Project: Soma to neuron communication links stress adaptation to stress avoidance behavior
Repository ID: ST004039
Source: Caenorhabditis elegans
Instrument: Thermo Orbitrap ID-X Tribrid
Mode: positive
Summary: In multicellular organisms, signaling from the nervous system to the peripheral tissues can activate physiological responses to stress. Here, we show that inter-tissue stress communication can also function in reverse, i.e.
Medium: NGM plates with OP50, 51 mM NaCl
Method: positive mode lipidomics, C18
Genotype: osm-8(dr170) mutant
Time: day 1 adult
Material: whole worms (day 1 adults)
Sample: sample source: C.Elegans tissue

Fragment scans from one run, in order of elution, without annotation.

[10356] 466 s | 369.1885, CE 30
strong (>30%): 316.2290 59.0604 209.0777 192.2011 147.8429

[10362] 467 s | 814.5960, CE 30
strong (>30%): 184.0733
medium (5-30%): 814.6049 192.0036
weak (<5%): 86.0963 185.0784 120.9666 569.6581 119.9081 572.2939 525.5547 183.8383 358.1942

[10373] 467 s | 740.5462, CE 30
strong (>30%): 88.1119 184.0730
weak (<5%): 232.0360 675.4845

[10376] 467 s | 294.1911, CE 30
strong (>30%): 86.1274

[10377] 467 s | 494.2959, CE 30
strong (>30%): 249.8353 55.0057 367.6441 424.5429 146.2245

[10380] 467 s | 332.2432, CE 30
strong (>30%): 88.1117 282.9460 142.9553 142.0440 205.8127

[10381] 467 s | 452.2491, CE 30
strong (>30%): 89.0593 88.1121 76.1807 415.9371 108.5313 177.6956

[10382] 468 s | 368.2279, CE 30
strong (>30%): 72.4305 300.5046 131.6548 102.9173 111.4124

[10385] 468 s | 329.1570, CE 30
strong (>30%): 145.8061 224.2077 62.6093 97.0084

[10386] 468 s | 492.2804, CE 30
strong (>30%): 102.1277 59.0603 88.1119 281.8784

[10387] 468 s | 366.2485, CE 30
strong (>30%): 284.2957 56.7296 58.5049 128.9076

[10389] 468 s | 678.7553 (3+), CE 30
strong (>30%): 666.7631 666.4310 184.0733 202.1090 917.0533 678.7476 166.1597 916.5748
medium (5-30%): 216.1244 667.0861 567.3704 271.8174 595.3920 485.2867 252.5838 158.8963

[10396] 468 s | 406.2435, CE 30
strong (>30%): 88.1120 208.8012 279.7419 98.1201 167.1767 81.9187 228.0028

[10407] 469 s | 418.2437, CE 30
strong (>30%): 88.1120 59.0604
medium (5-30%): 97.0652 102.1275

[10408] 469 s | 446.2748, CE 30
strong (>30%): 88.1120 102.1278
medium (5-30%): 279.1043 409.1613

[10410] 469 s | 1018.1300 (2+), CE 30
strong (>30%): 999.6423 1000.1394 166.1586
medium (5-30%): 1000.6425 999.1367 216.1229 1833.0896 284.1880 1834.1155 285.1812 202.1085 609.4036 892.5764 367.2588 1701.1274 568.3619 298.2017 768.4448 1051.6511 1018.1385 791.5371 716.4636 1233.0588 650.4467 176.8761

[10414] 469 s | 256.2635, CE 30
strong (>30%): 256.2639
medium (5-30%): 108.3387 87.6627 119.5983 65.5523 108.7286 82.2112

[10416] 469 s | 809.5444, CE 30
strong (>30%): 184.0737 623.5052 95.0856 155.4032

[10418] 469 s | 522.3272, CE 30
strong (>30%): 88.1120 459.8214 63.6789 83.1624 231.5820

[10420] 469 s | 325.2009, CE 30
strong (>30%): 56.3409 234.3590 170.7521 184.5195 69.8851 52.1143 102.4242

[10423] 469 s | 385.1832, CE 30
strong (>30%): 97.0648 88.1121 123.0414 109.0650 118.0589 59.0604 185.9968

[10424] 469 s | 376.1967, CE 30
strong (>30%): 88.1120 97.0649 101.0600 99.0445 115.0755 323.7333
medium (5-30%): 88.0528

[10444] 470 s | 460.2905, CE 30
strong (>30%): 159.0656 88.1122 119.0855 99.0440 383.3142 400.3586 354.0551
medium (5-30%): 102.1276

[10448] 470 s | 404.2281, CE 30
strong (>30%): 88.1118
medium (5-30%): 105.3017 103.6512 381.8600 231.0675 94.7824 53.2695 78.1359 78.4953

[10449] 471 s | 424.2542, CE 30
strong (>30%): 88.1117 109.9916 65.9955

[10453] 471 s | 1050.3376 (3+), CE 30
strong (>30%): 1050.3419
medium (5-30%): 216.1227 285.1811 284.1865 385.2657 768.4551 912.6027 911.9243 1052.6539 978.6412 978.9559 817.0149 568.3629 650.4453 911.6011 792.0137 912.2560 699.3815 467.3431 567.3614 503.1030
weak (<5%): 298.2018 415.0329

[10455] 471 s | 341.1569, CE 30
strong (>30%): 341.1555 96.6644 98.0514 174.4676 67.8520 53.4421 82.7713

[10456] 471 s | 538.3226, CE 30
strong (>30%): 88.1118 62.0652 466.3016 163.8625

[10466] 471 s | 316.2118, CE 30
strong (>30%): 102.0913 88.1122 316.2140 53.9434

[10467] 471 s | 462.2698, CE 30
strong (>30%): 88.1120 102.1273 242.8706 149.9914

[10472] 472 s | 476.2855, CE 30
strong (>30%): 88.1120 59.0602 96.0837 111.0812 271.9394

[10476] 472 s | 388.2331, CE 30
strong (>30%): 88.1120
medium (5-30%): 61.4267 299.2215 78.2578 252.5391 71.8224 209.5896 126.6852

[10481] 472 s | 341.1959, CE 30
strong (>30%): 57.3747 165.5979 166.3474 104.0967 103.8789 290.5964

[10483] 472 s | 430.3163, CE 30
strong (>30%): 88.1121 147.8455 155.5694
medium (5-30%): 273.1017 319.4615 95.4190

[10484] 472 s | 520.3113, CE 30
strong (>30%): 88.1118 59.0604 510.8513 255.2065 71.0655 185.2315

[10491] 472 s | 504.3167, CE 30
strong (>30%): 88.1120 59.0605 123.0795 179.1493 313.1931

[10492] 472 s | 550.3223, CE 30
strong (>30%): 88.1118 59.0606 298.1239 97.0296 399.7197 102.1288

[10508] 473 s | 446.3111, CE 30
strong (>30%): 88.1119
medium (5-30%): 59.0605 102.1274 125.3122 255.4736 140.1950 254.6139 69.5009

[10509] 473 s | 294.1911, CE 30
strong (>30%): 132.7912 72.4433 67.0809 92.1094 51.1868 122.1854 209.7826

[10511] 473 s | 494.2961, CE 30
strong (>30%): 97.0642 59.0603 91.9349 405.6747 104.0152 66.0915

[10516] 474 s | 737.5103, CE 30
strong (>30%): 359.3222 395.7365 309.7906 269.8220 116.0014 192.8866 380.2901 240.7502 81.9547 686.0064 640.1487 459.0330 540.2000 171.1124 345.1434 469.5404 152.8947 594.5971 366.8610 96.1275 520.0018 80.0530 132.1113 279.9060 240.1418 106.0750 162.9048 83.9575

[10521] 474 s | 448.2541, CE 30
strong (>30%): 88.1119
medium (5-30%): 298.8362 163.8667 260.7802

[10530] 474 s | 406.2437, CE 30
strong (>30%): 88.1120 54.9791 54.4827 53.6595

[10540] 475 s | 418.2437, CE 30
strong (>30%): 88.1121 192.0589 340.6200 88.7916 99.4234

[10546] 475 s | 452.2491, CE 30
strong (>30%): 133.0860 99.0436 240.0540 124.0556 64.9067 129.1064 97.9916

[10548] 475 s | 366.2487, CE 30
strong (>30%): 214.7037 134.1405 294.9265 185.6628 162.5974 87.4587 73.8007 51.5774

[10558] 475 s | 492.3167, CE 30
strong (>30%): 102.1277 88.1119 59.0603 333.9671

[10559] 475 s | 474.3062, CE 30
strong (>30%): 88.1122 59.0604 229.2428 66.0137

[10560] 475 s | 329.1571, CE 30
strong (>30%): 66.4282 91.4406 235.7899 116.3698 127.7938 65.4004

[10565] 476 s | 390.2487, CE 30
strong (>30%): 149.0231 88.1120
medium (5-30%): 57.0698 56.9119

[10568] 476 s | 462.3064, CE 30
strong (>30%): 88.1120 102.1278 59.0603 97.0648
medium (5-30%): 123.0796 176.9182 167.9550 182.0388 169.0852
